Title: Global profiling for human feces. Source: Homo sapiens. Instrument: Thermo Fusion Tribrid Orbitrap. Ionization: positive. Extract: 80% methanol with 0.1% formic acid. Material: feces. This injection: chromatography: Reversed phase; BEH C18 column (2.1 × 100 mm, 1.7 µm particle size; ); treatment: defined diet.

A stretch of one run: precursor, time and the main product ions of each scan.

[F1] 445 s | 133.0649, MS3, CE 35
BEGIN PEAKS
55.0183; 93
59.9853; 39
77.0391; 56
79.0551; 192
95.0504; 41
103.0549; 160
105.0702; 999
115.0549; 78
133.0650; 558
END PEAKS

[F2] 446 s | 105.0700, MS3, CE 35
BEGIN PEAKS
55.8157; 218
77.0392; 437
79.0546; 968
95.0494; 491
103.0544; 254
105.0702; 999
END PEAKS

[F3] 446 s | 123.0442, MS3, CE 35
BEGIN PEAKS
58.4721; 351
67.0546; 999
68.9972; 485
95.0487; 554
99.5591; 322
END PEAKS

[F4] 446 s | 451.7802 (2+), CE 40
BEGIN PEAKS
57.0338; 66
59.0494; 26
73.0287; 63
87.0443; 141
89.0599; 999
90.0632; 23
99.0442; 26
101.0599; 97
133.0861; 387
145.0860; 62
177.1120; 56
178.2764; 30
END PEAKS

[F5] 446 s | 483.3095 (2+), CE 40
BEGIN PEAKS
57.0337; 57
59.0495; 21
73.0287; 67
73.0651; 23
87.0443; 147
88.0477; 22
89.0599; 999
90.0633; 130
99.0446; 22
101.0600; 92
133.0861; 354
134.0892; 73
145.0863; 48
177.1126; 45
END PEAKS

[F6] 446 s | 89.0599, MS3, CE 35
BEGIN PEAKS
62.3080; 984
67.8788; 891
68.2604; 962
74.6429; 915
84.1247; 828
85.8362; 999
END PEAKS

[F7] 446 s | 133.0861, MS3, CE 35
BEGIN PEAKS
89.0594; 999
112.0096; 834
END PEAKS

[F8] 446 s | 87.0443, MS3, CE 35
BEGIN PEAKS
50.1487; 712
50.4943; 762
53.9614; 654
54.9706; 635
55.7685; 686
56.6005; 703
57.4754; 717
58.7269; 764
59.0293; 813
59.1853; 671
60.5070; 780
62.3874; 639
62.6366; 629
66.9250; 560
68.0536; 581
70.7208; 672
72.0934; 617
72.2890; 999
77.7738; 739
79.1720; 754
82.7886; 875
84.6521; 665
END PEAKS

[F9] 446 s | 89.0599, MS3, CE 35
BEGIN PEAKS
60.1010; 795
61.1504; 973
61.9380; 731
62.9501; 806
66.8586; 947
67.3055; 768
69.7748; 814
69.9968; 857
72.2547; 705
72.8593; 741
74.6089; 999
74.6865; 782
76.8046; 726
79.9035; 831
80.8130; 738
END PEAKS

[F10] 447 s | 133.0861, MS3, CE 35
BEGIN PEAKS
74.8285; 828
89.0599; 999
117.7991; 897
END PEAKS

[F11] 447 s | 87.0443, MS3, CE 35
BEGIN PEAKS
54.7096; 967
60.3259; 999
END PEAKS

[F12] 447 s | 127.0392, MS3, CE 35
BEGIN PEAKS
53.0387; 123
55.0184; 51
109.0280; 81
109.0450; 51
127.0388; 999
END PEAKS

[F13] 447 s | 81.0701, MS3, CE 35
BEGIN PEAKS
53.0390; 999
79.0546; 659
81.0704; 604
END PEAKS

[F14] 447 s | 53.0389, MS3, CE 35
BEGIN PEAKS
51.0232; 999
END PEAKS

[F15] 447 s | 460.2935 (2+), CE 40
BEGIN PEAKS
57.0337; 66
59.0493; 28
73.0286; 63
73.0650; 27
87.0442; 138
89.0599; 999
99.0444; 24
101.0598; 92
133.0860; 366
145.0859; 59
177.1120; 57
END PEAKS

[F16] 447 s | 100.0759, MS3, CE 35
BEGIN PEAKS
55.0547; 86
56.0497; 516
82.0656; 93
100.0757; 999
END PEAKS

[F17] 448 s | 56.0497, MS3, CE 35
BEGIN PEAKS
50.8672; 274
50.9715; 261
51.3500; 254
52.2449; 233
54.3548; 263
56.0498; 999
END PEAKS

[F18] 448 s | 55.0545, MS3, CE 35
BEGIN PEAKS
52.1038; 999
END PEAKS

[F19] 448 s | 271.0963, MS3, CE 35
BEGIN PEAKS
66.3429; 192
69.5261; 158
148.1626; 244
148.1853; 422
168.0551; 281
178.2732; 999
211.0761; 458
213.0520; 324
228.0796; 302
239.0707; 320
271.0982; 391
END PEAKS

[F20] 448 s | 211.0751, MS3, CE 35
BEGIN PEAKS
79.5676; 217
148.1742; 419
168.0593; 234
178.2836; 999
211.0741; 403
END PEAKS

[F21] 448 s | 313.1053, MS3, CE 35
BEGIN PEAKS
78.2709; 163
108.0622; 198
109.7428; 169
111.8495; 185
148.1637; 397
148.1889; 421
178.2811; 999
211.0770; 214
253.0833; 323
270.0123; 202
271.0967; 914
281.0805; 339
END PEAKS

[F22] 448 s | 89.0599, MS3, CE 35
BEGIN PEAKS
59.1991; 936
60.9510; 981
61.1319; 966
62.0177; 957
62.1479; 827
67.7728; 844
67.9224; 944
73.9995; 850
75.2271; 873
80.9533; 924
81.7514; 999
END PEAKS

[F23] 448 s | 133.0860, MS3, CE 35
BEGIN PEAKS
68.3219; 993
74.5145; 999
END PEAKS

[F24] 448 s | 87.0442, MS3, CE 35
BEGIN PEAKS
50.7724; 999
51.2089; 910
END PEAKS

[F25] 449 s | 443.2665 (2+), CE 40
BEGIN PEAKS
57.0337; 66
59.0494; 29
73.0287; 67
87.0442; 157
89.0599; 999
99.0442; 41
101.0599; 94
133.0862; 331
145.0861; 51
177.1124; 58
178.2716; 63
178.2909; 43
202.0780; 27
END PEAKS

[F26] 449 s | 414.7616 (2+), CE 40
BEGIN PEAKS
58.0416; 89
71.0493; 22
73.0286; 409
73.0650; 28
80.0547; 65
87.0443; 138
89.0599; 999
90.0633; 20
102.0677; 62
124.0808; 33
133.0860; 349
177.1120; 66
END PEAKS

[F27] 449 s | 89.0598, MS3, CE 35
BEGIN PEAKS
54.5089; 999
63.7959; 981
END PEAKS

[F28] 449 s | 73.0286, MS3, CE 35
BEGIN PEAKS
50.4662; 911
54.1071; 833
55.6949; 999
63.0329; 765
63.9240; 705
63.9594; 895
65.2650; 694
66.6154; 791
68.8175; 843
END PEAKS

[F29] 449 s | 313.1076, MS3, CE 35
BEGIN PEAKS
58.7797; 156
86.1697; 185
148.1773; 533
154.8829; 170
178.2796; 999
271.0944; 508
281.0792; 193
END PEAKS

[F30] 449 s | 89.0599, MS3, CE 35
BEGIN PEAKS
57.6259; 982
58.3706; 999
58.8037; 939
60.2244; 991
65.0111; 962
77.1526; 984
77.8897; 935
83.4382; 975
86.1245; 985
END PEAKS

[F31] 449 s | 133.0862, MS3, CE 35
BEGIN PEAKS
56.0355; 847
56.2275; 890
60.0445; 871
60.5713; 831
61.0640; 771
67.3500; 802
68.1419; 813
69.1520; 894
70.1736; 767
71.1168; 983
74.4349; 774
77.3545; 856
77.8860; 918
97.7384; 757
99.6814; 949
99.9227; 792
100.2700; 939
107.8446; 880
110.0669; 765
118.9105; 806
122.3630; 999
130.4095; 850
END PEAKS

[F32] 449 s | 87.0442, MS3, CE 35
BEGIN PEAKS
64.1263; 999
END PEAKS

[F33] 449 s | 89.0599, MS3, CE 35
BEGIN PEAKS
79.4937; 999
END PEAKS

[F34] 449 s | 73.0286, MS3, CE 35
BEGIN PEAKS
62.7532; 114
65.0936; 115
68.4813; 95
68.5382; 115
70.2915; 105
70.7931; 107
73.0286; 999
END PEAKS

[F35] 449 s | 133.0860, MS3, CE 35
BEGIN PEAKS
89.0605; 999
95.5363; 913
END PEAKS

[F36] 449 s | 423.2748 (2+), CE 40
BEGIN PEAKS
58.0416; 50
73.0287; 326
73.0650; 26
80.0547; 63
87.0443; 133
89.0599; 999
90.0634; 23
102.0677; 64
124.0808; 32
131.0702; 21
133.0861; 444
155.0991; 28
177.1122; 114
178.2855; 21
199.1256; 29
221.1386; 24
END PEAKS

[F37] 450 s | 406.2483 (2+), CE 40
BEGIN PEAKS
58.0416; 122
71.0494; 27
73.0286; 586
73.0651; 30
80.0547; 90
87.0442; 141
89.0599; 999
90.0634; 21
102.0676; 75
133.0860; 319
177.1120; 59
END PEAKS

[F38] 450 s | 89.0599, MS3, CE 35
BEGIN PEAKS
71.9442; 999
END PEAKS

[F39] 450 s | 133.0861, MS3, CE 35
BEGIN PEAKS
57.9704; 788
63.6188; 999
64.8475; 937
67.6230; 731
72.8526; 677
78.9137; 863
79.9928; 760
85.2690; 764
88.1018; 709
89.0605; 776
90.2575; 761
92.5490; 701
94.5303; 783
96.7532; 668
101.0024; 883
108.8809; 874
110.7427; 733
119.8656; 716
127.8523; 831
128.3188; 669
130.7569; 852
131.2010; 679
END PEAKS

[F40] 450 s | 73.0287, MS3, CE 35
BEGIN PEAKS
55.4547; 214
55.4920; 210
64.6559; 193
67.2593; 191
69.7380; 178
70.4923; 217
73.0289; 999
END PEAKS

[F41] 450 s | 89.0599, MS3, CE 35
BEGIN PEAKS
54.9655; 999
60.6929; 686
62.5531; 815
63.4198; 748
66.4338; 688
66.6734; 757
69.7767; 711
70.1126; 731
72.6432; 730
74.4410; 866
75.3857; 657
75.9483; 690
76.6219; 710
78.9110; 929
END PEAKS

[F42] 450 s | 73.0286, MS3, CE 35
BEGIN PEAKS
51.0913; 339
52.2240; 291
55.4507; 302
57.2742; 334
57.8122; 298
59.9351; 312
61.3478; 313
63.0509; 233
66.5484; 297
69.3223; 233
73.0286; 999
END PEAKS

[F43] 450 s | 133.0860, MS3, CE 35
BEGIN PEAKS
52.0114; 785
55.6331; 823
55.7738; 865
55.7805; 999
63.3093; 743
63.4661; 852
64.4699; 848
72.5227; 902
74.3803; 818
76.8666; 918
82.2425; 874
97.0194; 644
99.7142; 813
103.2062; 829
103.8257; 770
113.1973; 713
114.3115; 742
129.7006; 706
END PEAKS

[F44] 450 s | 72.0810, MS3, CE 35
BEGIN PEAKS
55.0546; 164
56.0498; 137
57.0574; 290
70.0656; 213
72.0810; 999
END PEAKS

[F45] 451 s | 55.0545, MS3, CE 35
BEGIN PEAKS
50.2969; 966
52.3582; 999
52.4736; 967
END PEAKS

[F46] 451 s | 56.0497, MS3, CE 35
BEGIN PEAKS
50.4305; 242
56.0497; 999
END PEAKS

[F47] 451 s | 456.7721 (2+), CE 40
BEGIN PEAKS
55.0545; 32
59.0494; 31
69.0338; 382
73.0287; 110
73.0650; 27
83.0494; 127
87.0443; 390
89.0600; 999
90.0636; 22
95.0496; 28
99.0443; 211
111.0443; 101
113.0601; 29
125.0600; 28
129.0550; 23
131.0705; 29
133.0861; 357
155.0704; 48
177.1124; 52
178.2734; 23
END PEAKS

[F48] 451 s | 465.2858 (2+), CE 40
BEGIN PEAKS
55.0545; 22
59.0493; 23
69.0338; 329
73.0287; 90
73.0651; 29
83.0494; 101
87.0443; 338
89.0599; 999
95.0496; 24
99.0443; 168
111.0443; 87
113.0599; 27
122.0652; 22
129.0550; 23
131.0705; 25
133.0861; 356
155.0704; 45
177.1122; 47
178.2796; 29
END PEAKS

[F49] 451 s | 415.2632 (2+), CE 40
BEGIN PEAKS
58.0416; 73
71.0495; 23
73.0287; 367
73.0651; 23
74.0319; 22
80.0548; 65
87.0443; 144
89.0599; 999
90.0632; 45
102.0677; 45
133.0861; 355
134.0895; 31
155.0997; 21
177.1122; 83
178.2795; 30
END PEAKS

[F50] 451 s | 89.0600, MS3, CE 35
BEGIN PEAKS
78.1554; 999
END PEAKS

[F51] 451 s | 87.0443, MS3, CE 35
BEGIN PEAKS
51.0817; 608
54.5614; 563
67.7952; 620
82.9069; 637
87.0449; 999
END PEAKS

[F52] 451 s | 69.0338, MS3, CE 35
BEGIN PEAKS
53.5635; 192
62.7463; 198
69.0343; 999
END PEAKS

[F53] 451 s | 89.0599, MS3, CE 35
BEGIN PEAKS
77.5223; 999
END PEAKS

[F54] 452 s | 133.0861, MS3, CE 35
BEGIN PEAKS
63.5365; 501
67.2804; 456
71.4616; 430
71.4947; 426
74.5428; 481
74.8991; 416
78.2950; 484
89.0598; 999
92.8229; 448
94.2533; 499
94.3386; 486
104.2394; 401
104.7283; 450
106.2516; 420
107.1169; 454
113.4949; 513
119.7889; 469
121.6086; 479
122.1585; 419
127.3148; 434
END PEAKS

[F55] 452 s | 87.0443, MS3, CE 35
BEGIN PEAKS
56.9316; 999
61.0854; 892
66.7440; 974
END PEAKS

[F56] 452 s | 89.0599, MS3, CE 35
BEGIN PEAKS
56.4451; 999
61.8597; 699
64.8034; 687
71.6564; 666
71.8739; 824
72.7118; 845
75.4597; 878
77.4596; 710
79.2740; 929
81.8305; 885
84.8369; 791
87.0144; 804
END PEAKS

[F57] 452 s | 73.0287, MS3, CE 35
BEGIN PEAKS
50.2371; 635
52.4762; 605
56.3876; 549
56.4421; 584
59.1752; 707
59.9464; 604
60.5679; 548
62.8675; 508
67.4710; 659
69.7305; 620
70.3198; 611
73.0284; 999
END PEAKS

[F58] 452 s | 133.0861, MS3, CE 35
BEGIN PEAKS
70.2247; 999
END PEAKS

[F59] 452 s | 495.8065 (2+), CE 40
BEGIN PEAKS
57.0337; 51
59.0494; 24
73.0287; 68
73.0650; 22
87.0443; 163
89.0599; 999
99.0443; 33
101.0599; 96
133.0860; 377
145.0860; 52
177.1122; 49
END PEAKS

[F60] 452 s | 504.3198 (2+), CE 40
BEGIN PEAKS
57.0337; 55
59.0494; 22
73.0286; 58
73.0650; 22
87.0443; 159
89.0599; 999
90.0632; 21
99.0442; 28
101.0599; 88
133.0860; 384
145.0860; 49
177.1120; 53
END PEAKS

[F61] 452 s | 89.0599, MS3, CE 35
BEGIN PEAKS
83.4249; 879
89.0597; 999
END PEAKS

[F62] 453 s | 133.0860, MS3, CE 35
BEGIN PEAKS
86.5842; 130
89.0597; 999
98.1237; 99
END PEAKS

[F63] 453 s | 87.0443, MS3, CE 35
BEGIN PEAKS
51.1644; 813
60.0882; 723
61.0359; 924
87.0442; 999
END PEAKS
